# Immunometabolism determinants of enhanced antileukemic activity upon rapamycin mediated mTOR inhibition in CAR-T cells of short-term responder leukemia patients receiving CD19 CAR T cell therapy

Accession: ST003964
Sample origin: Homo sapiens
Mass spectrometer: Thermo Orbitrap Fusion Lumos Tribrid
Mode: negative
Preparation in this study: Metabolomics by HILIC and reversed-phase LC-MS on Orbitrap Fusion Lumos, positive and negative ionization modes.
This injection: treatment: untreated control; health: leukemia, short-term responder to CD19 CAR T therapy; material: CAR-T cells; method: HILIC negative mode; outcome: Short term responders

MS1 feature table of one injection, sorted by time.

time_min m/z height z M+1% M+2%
1.20 220.147 8.7e5 - - -
1.20 171.103 7.0e5 - - -
1.21 299.026 1.6e6 1 23 11
1.21 401.041 1.4e6 1 11 -
1.21 73.029 1.0e6 - - -
1.21 225.008 9.0e5 - - -
1.21 411.239 8.8e5 1 23 -
1.21 491.359 8.7e5 1 34 -
1.21 747.518 8.5e5 - - -
1.22 722.513 1.8e6 1 44 30
1.22 748.528 1.5e6 1 43 -
1.22 750.544 1.2e6 1 44 30
1.22 746.513 6.8e5 - - -
1.23 766.539 1.2e6 1 43 23
1.23 790.560 6.6e5 1 39 -
1.23 742.540 6.1e5 1 43 -
1.24 341.966 9.6e5 1 14 -
1.28 100.934 5.6e6 - - -
1.28 155.002 1.2e6 - - -
1.28 101.934 6.3e5 1 7 -
1.29 130.944 4.5e6 1 1 3
1.29 115.921 2.4e6 - - -
1.30 132.923 1.1e6 - - -
1.31 141.017 1.9e6 - - -
1.33 93.009 1.2e6 1 5 -
1.34 134.047 6.9e5 - - -
1.35 155.002 1.9e6 - - -
1.35 242.176 1.0e6 1 13 -
1.37 158.939 3.4e6 - - -
1.38 82.954 3.9e6 - - -
1.38 119.017 1.4e6 - - -
1.38 84.951 1.4e6 - - -
1.39 155.002 2.0e6 - - -
1.39 85.004 1.2e6 - - -
1.39 93.009 1.0e6 - - -
1.39 179.038 6.9e5 - - -
1.46 158.939 6.3e6 - - -
1.48 199.007 2.1e6 1 7 4
1.49 283.264 8.6e6 1 18 -
1.49 255.233 4.8e6 1 17 -
1.49 117.929 9.8e5 - - -
1.51 207.012 7.0e5 1 14 -
1.56 158.939 6.5e6 - - -
1.59 158.939 6.7e6 - - -
1.59 293.176 5.2e6 1 17 2
1.59 325.184 1.7e6 - - -
1.59 311.169 1.5e6 - - -
1.59 236.105 1.2e6 1 13 -
1.59 221.155 8.8e5 1 15 -
1.59 356.172 7.0e5 1 18 -
1.59 297.153 6.1e5 - - -
1.59 309.171 5.8e5 1 18 -
1.61 171.103 9.4e5 1 9 -
1.61 115.004 6.3e5 - - -
1.65 93.009 8.6e5 - - -
1.68 146.966 3.0e6 - - -
1.68 134.895 6.8e5 - - -
1.69 290.969 1.2e6 1 13 3
1.73 161.914 1.8e6 - - -
1.75 112.986 1.0e7 - - -
1.76 134.895 7.8e5 - - -
1.78 134.895 6.0e5 - - -
1.83 155.002 1.6e6 - - -
1.84 117.929 9.1e5 - - -
1.85 242.176 3.9e6 1 13 1
1.92 116.929 9.8e6 - - -
1.92 119.035 9.9e5 - - -
1.93 117.929 1.2e6 - - -
1.93 155.002 1.8e6 - - -
1.96 132.076 2.5e6 - - -
1.98 228.161 6.2e5 1 15 -
2.01 159.939 1.2e6 - - -
2.06 158.939 9.9e6 - - -
2.06 155.002 1.8e6 - - -
2.06 297.134 1.2e6 1 18 -
2.13 288.996 5.9e6 - - -
2.16 155.002 1.8e6 - - -
2.21 158.939 1.0e7 - - -
2.21 117.929 1.3e6 - - -
2.24 119.017 1.2e6 - - -
2.35 155.002 1.9e6 - - -
2.38 116.929 1.1e7 - - -
2.38 158.939 1.0e7 - - -
2.39 141.017 1.8e6 - - -
2.41 129.056 1.1e6 - - -
2.43 121.030 9.9e5 - - -
2.44 117.929 1.3e6 - - -
2.47 75.009 8.5e5 - - -
2.49 111.020 9.4e5 - - -
2.51 116.929 1.0e7 - - -
2.55 129.056 1.3e6 - - -
2.55 111.020 1.0e6 1 5 -
2.59 155.002 1.8e6 - - -
2.59 141.017 1.7e6 - - -
2.60 158.939 1.0e7 - - -
2.64 155.002 1.8e6 - - -
2.64 119.035 1.1e6 - - -
2.64 75.009 9.5e5 - - -
2.65 117.929 1.3e6 - - -
2.69 87.009 6.2e5 - - -
2.70 122.976 6.0e5 - - -
2.71 168.067 1.1e6 1 10 -
2.72 158.939 1.0e7 - - -
2.72 129.056 1.9e6 - - -
2.72 123.902 5.8e5 - - -
2.75 155.002 1.7e6 - - -
2.75 141.017 1.7e6 - - -
2.75 113.024 6.0e5 - - -
2.83 155.002 1.7e6 - - -
2.83 129.056 1.5e6 - - -
2.86 112.986 1.2e7 - - -
2.86 158.939 1.0e7 - - -
2.86 119.976 1.4e6 - - -
2.86 117.929 1.2e6 - - -
2.86 114.934 6.2e5 - - -
2.91 134.895 6.4e5 - - -
2.94 155.002 1.7e6 - - -
2.95 78.919 2.9e6 - - -
2.97 80.917 6.6e6 - - -
3.02 131.035 8.9e5 - - -
3.05 115.040 9.3e5 - - -
3.07 78.919 8.0e6 - - -
3.08 85.004 2.6e6 - - -
3.08 102.010 1.3e6 - - -
3.08 93.009 6.8e5 - - -
3.09 80.917 1.0e7 - - -
3.11 158.939 9.3e6 - - -
3.12 155.002 1.4e6 - - -
3.14 80.917 1.1e7 - - -
3.16 122.976 4.2e6 - - -
3.19 80.917 1.2e7 - - -
3.19 78.919 1.1e7 - - -
3.19 116.929 8.6e6 - - -
3.21 80.917 1.2e7 - - -
3.26 80.917 1.3e7 - - -
3.26 178.844 7.0e5 - - -
3.27 112.986 1.1e7 - - -
3.28 222.765 7.1e5 - - -
3.29 78.919 1.2e7 - - -
3.29 180.842 6.9e5 - - -
3.33 80.917 1.1e7 - - -
3.34 131.035 1.2e6 - - -
3.35 80.917 1.2e7 - - -
3.35 119.017 9.0e5 - - -
3.36 78.919 7.8e6 - - -
3.38 353.049 2.7e6 1 20 2
3.44 112.986 1.1e7 - - -
3.46 87.009 1.6e6 - - -
3.46 155.002 1.4e6 - - -
3.46 131.035 1.4e6 - - -
3.46 85.030 5.9e5 - - -
3.47 113.024 2.2e6 - - -
3.48 158.939 9.3e6 - - -
3.48 177.040 7.3e5 - - -
3.48 149.046 5.8e5 - - -
3.51 213.017 1.1e6 1 7 40
3.54 155.002 1.4e6 - - -
3.55 112.986 1.1e7 - - -
3.55 89.024 1.1e6 - - -
3.58 141.017 1.5e6 - - -
3.58 131.035 1.3e6 - - -
3.61 122.976 7.7e6 - - -
3.61 117.929 1.1e6 - - -
3.65 122.976 7.6e6 - - -
3.66 155.002 1.5e6 - - -
3.74 112.986 1.2e7 - - -
3.79 112.986 1.1e7 - - -
3.90 129.056 1.4e6 - - -
3.92 164.043 9.8e6 1 9 1
3.92 122.084 4.1e6 - - -
3.94 92.059 1.7e6 1 7 -
3.94 155.002 1.4e6 - - -
3.95 129.056 1.4e6 - - -
4.11 129.056 1.8e6 - - -
4.17 155.002 1.5e6 - - -
4.17 159.939 1.4e6 - - -
4.21 122.084 4.6e6 - - -
4.23 112.986 1.2e7 - - -
4.23 122.084 4.5e6 - - -
4.28 122.084 4.5e6 - - -
4.33 160.936 1.9e6 - - -
4.35 122.084 4.2e6 - - -
4.37 159.939 1.4e6 - - -
4.42 155.002 1.5e6 - - -
4.44 122.084 4.3e6 - - -
4.45 122.976 9.5e6 - - -
4.49 158.939 8.3e6 - - -
4.50 112.986 1.1e7 - - -
4.50 155.002 1.5e6 - - -
4.57 112.986 1.1e7 - - -
4.57 94.981 1.0e6 - - -
4.57 119.017 1.0e6 - - -
4.59 122.976 1.0e7 - - -
4.59 116.929 6.8e6 - - -
4.61 155.002 1.5e6 - - -
4.62 122.084 4.1e6 - - -
4.65 141.017 1.4e6 - - -
4.66 119.017 9.7e5 - - -
4.71 122.084 3.9e6 - - -
4.74 155.002 1.5e6 - - -
